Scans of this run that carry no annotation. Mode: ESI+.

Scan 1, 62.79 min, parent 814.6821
796.8043 18
755.6141 11
673.6663 6
652.7303 8
184.9946 9
184.0059 100

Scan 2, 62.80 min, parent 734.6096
716.6127 8
593.6064 34
184.9990 4
183.9725 100

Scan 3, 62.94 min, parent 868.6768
859.4347 7
850.5211 39
832.6587 5
825.8998 9
810.6608 19
809.6771 54
808.5613 24
783.7762 17
781.8256 23
779.4438 10
770.9999 20
766.9141 5
745.6204 9
727.6964 7
711.9308 12
685.6860 12
683.7529 12
682.6934 5
661.7726 22
655.8879 6
606.7065 5
604.5537 8
588.5103 6
570.1377 5
563.6381 13
544.4872 8
543.3983 13
508.5635 5
490.4767 28
464.4879 37
462.3997 8
308.0335 7
306.0201 6
257.9613 5
207.9813 18
184.0403 100

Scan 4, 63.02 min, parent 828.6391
811.6985 11
810.8966 37
801.0211 19
798.5576 20
785.5580 14
783.3846 3
769.6729 34
740.7388 10
687.7529 77
666.6959 5
604.8026 4
577.8729 5
575.5166 16
566.4644 4
565.5448 5
530.5359 4
502.5622 5
478.3451 8
425.4559 5
186.0110 7
185.0331 10
184.0468 100

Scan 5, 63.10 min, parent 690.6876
674.4453 6
673.6248 28
672.6723 56
671.8234 3
658.6737 3
655.4922 6
654.5891 6
648.5733 3
647.1782 7
646.3746 4
632.6398 9
631.7770 5
630.7004 18
616.5283 9
592.7592 5
579.4990 32
566.3483 3
565.3827 100
549.5873 17
545.2325 4
531.6535 4
453.3030 9
448.3523 3
439.3102 4
389.4127 4
382.1866 4
369.3979 4
351.4147 5
350.3895 4
339.2658 3
313.3389 6
266.2147 8
265.3039 22
184.8058 5
184.0378 58

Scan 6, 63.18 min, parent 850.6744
832.5804 8
808.8020 4
807.6187 100
791.6759 39
790.6708 9
727.7239 15
709.7103 46
687.7274 8
667.7195 5
184.0067 21

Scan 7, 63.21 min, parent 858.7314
850.3242 4
841.8134 7
840.8669 21
840.0089 18
826.3750 5
816.3159 4
815.6959 100
813.1461 4
800.6637 7
799.6786 27
798.7745 11
776.6670 4
772.4988 4
771.6267 12
757.0615 7
735.9409 22
717.6656 9
715.7898 4
708.9154 4
700.9873 3
675.6929 18
673.8804 5
670.6974 6
651.7883 7
602.4264 9
590.5350 5
576.3843 11
575.4949 5
574.7238 6
542.6125 4
538.5889 3
478.4551 4
460.2945 4
185.0873 8
184.0227 41

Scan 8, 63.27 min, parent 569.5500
552.2905 64
551.4811 68
528.8098 33
513.3664 32
512.0531 63
485.4449 61
464.2051 11
457.3174 60
430.2209 77
415.2752 100
380.1173 27
345.0978 30
332.2975 40
316.0929 21
305.1678 31
300.2177 17
265.2339 23
259.9888 11
219.1764 42
137.9454 25
121.0572 59

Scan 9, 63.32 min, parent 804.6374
786.8070 4
663.7068 100
662.7122 11
661.7266 7
619.7083 6
184.0288 22

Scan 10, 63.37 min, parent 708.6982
692.6224 33
691.5369 89
690.6676 97
685.2926 10
681.6101 17
677.6001 9
673.3412 20
668.3524 16
663.6971 31
655.7468 11
650.7740 63
649.4501 23
648.7355 10
622.9523 9
621.5914 15
616.8927 13
611.4330 10
597.2240 9
589.5022 8
585.6801 82
584.7574 10
582.4301 45
581.4247 23
563.6901 100
562.8680 11
549.5821 8
495.6627 14
467.4296 10
453.4089 15
441.5256 21
399.4782 10
343.2966 14
311.7466 10
307.3655 12
283.3018 7
184.1239 19

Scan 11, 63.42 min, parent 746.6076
728.6688 4
686.5710 3
183.9788 100

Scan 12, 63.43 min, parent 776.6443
652.7593 3
591.6935 4
186.0607 11
185.0277 29
184.0595 100

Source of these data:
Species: Homo sapiens
Acquired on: LTQ Orbitrap Velos
Preparation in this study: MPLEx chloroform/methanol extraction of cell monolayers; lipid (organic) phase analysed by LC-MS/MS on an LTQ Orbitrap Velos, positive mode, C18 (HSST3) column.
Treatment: pandemic H1N1 influenza virus (Cal04)
Extract: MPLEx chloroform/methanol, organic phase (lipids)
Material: cultured lung cells, lipid extract
Method: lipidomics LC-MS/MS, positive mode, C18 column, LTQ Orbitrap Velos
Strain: Calu-3
Time: 48 h
Title: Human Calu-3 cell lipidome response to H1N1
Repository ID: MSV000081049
